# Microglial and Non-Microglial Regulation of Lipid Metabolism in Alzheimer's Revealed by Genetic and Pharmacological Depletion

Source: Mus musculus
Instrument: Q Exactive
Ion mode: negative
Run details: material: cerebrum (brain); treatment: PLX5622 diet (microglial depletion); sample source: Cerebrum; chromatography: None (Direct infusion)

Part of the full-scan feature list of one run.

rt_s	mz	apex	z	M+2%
200	791.539	3.3e5	1	-
200	878.600	2.8e5	1	-
200	767.540	2.6e5	1	-
200	891.641	2.5e5	1	-
200	749.493	2.2e5	-	-
200	702.514	2.2e5	-	-
200	726.541	1.9e5	-	-
200	909.547	1.7e5	-	-
200	907.635	1.5e5	-	-
200	727.507	1.4e5	2	-
200	763.509	1.4e5	-	-
200	905.619	1.3e5	-	-
200	817.577	1.3e5	-	-
200	892.616	1.3e5	1	-
200	805.519	1.3e5	-	-
200	809.551	1.3e5	1	-
200	772.396	1.2e5	-	-
200	751.545	1.1e5	-	-
200	769.500	1.1e5	-	-
200	806.544	1.1e5	-	-
200	700.525	1.1e5	-	-
200	913.528	1.0e5	-	-
200	722.511	1.0e5	1	-
200	787.566	9.8e4	-	-
200	973.548	9.6e4	1	-
200	663.422	9.6e4	-	-
200	944.541	8.8e4	-	-
201	863.562	2.3e5	1	14
201	760.484	1.2e5	-	-
201	721.499	9.5e4	-	-
203	784.484	8.7e4	-	-
205	738.499	2.5e5	-	-
205	761.993	1.9e5	-	-
205	879.498	1.2e5	-	-
205	772.986	1.1e5	2	-
205	747.477	1.1e5	-	-
206	888.479	1.5e5	1	-
207	838.557	1.1e6	-	-
207	824.542	5.1e5	-	-
207	884.534	4.7e5	-	-
207	849.545	4.0e5	-	-
207	906.632	3.3e5	-	-
207	780.516	2.5e5	1	-
207	881.516	1.7e5	-	-
207	786.563	1.6e5	-	-
207	862.605	1.5e5	-	-
207	812.541	1.5e5	1	-
207	643.381	1.4e5	1	-
207	840.563	1.4e5	-	-
207	564.534	1.4e5	-	-
207	735.476	1.4e5	-	-
207	742.385	1.2e5	-	-
207	772.484	1.2e5	-	-
207	725.489	1.1e5	2	-
207	973.781	1.1e5	1	-
207	834.559	1.0e5	1	-
207	891.922	1.0e5	-	-
207	713.492	9.8e4	-	-
207	650.401	9.7e4	-	-
207	797.531	1.3e5	-	-
207	758.531	1.2e5	1	-
207	910.550	1.1e5	-	-
207	821.543	8.9e4	-	-
208	728.557	9.1e4	1	-
209	744.552	9.1e4	-	-
210	751.001	1.6e5	-	-
210	975.919	1.3e5	-	-
210	941.919	1.1e5	-	-
210	684.539	9.3e4	1	-
210	782.432	8.9e4	-	-
210	708.935	1.1e5	-	-
213	674.482	2.2e5	1	-
213	862.605	1.7e5	-	-
213	860.589	1.2e5	-	-
213	724.498	1.0e5	-	-
214	684.539	1.0e5	-	-
215	686.474	2.0e6	1	7
215	790.534	1.2e6	1	11
215	766.537	9.3e5	1	12
215	774.542	8.6e5	1	17
215	747.515	5.7e5	1	28
215	746.510	5.2e5	-	-
215	750.542	4.8e5	1	-
215	762.506	4.2e5	1	-
215	726.542	3.7e5	1	-
215	741.382	2.8e5	-	-
215	772.526	2.8e5	1	-
215	778.573	2.0e5	1	-
215	728.557	1.9e5	1	-
215	722.511	1.7e5	-	-
215	700.525	1.6e5	-	-
215	564.534	1.5e5	-	-
215	742.537	1.5e5	-	-
215	744.552	1.4e5	1	-
215	716.521	1.4e5	-	-
215	722.359	1.4e5	-	-
215	973.781	1.3e5	-	-
215	764.522	1.3e5	1	-
215	794.567	1.2e5	-	-
215	754.573	1.2e5	-	-
215	759.464	9.9e4	-	-
215	806.544	9.4e4	-	-
217	812.541	1.6e5	-	-
224	751.503	9.8e4	-	-
225	739.001	1.7e5	-	-
225	812.542	1.1e5	-	-
229	812.540	1.1e5	-	-
233	564.534	9.0e4	-	-
234	790.535	5.5e5	-	-
234	774.542	4.0e5	-	-
234	762.506	1.7e5	-	-
234	727.545	1.1e5	-	-
234	764.521	9.3e4	-	-
237	812.541	1.1e5	-	-
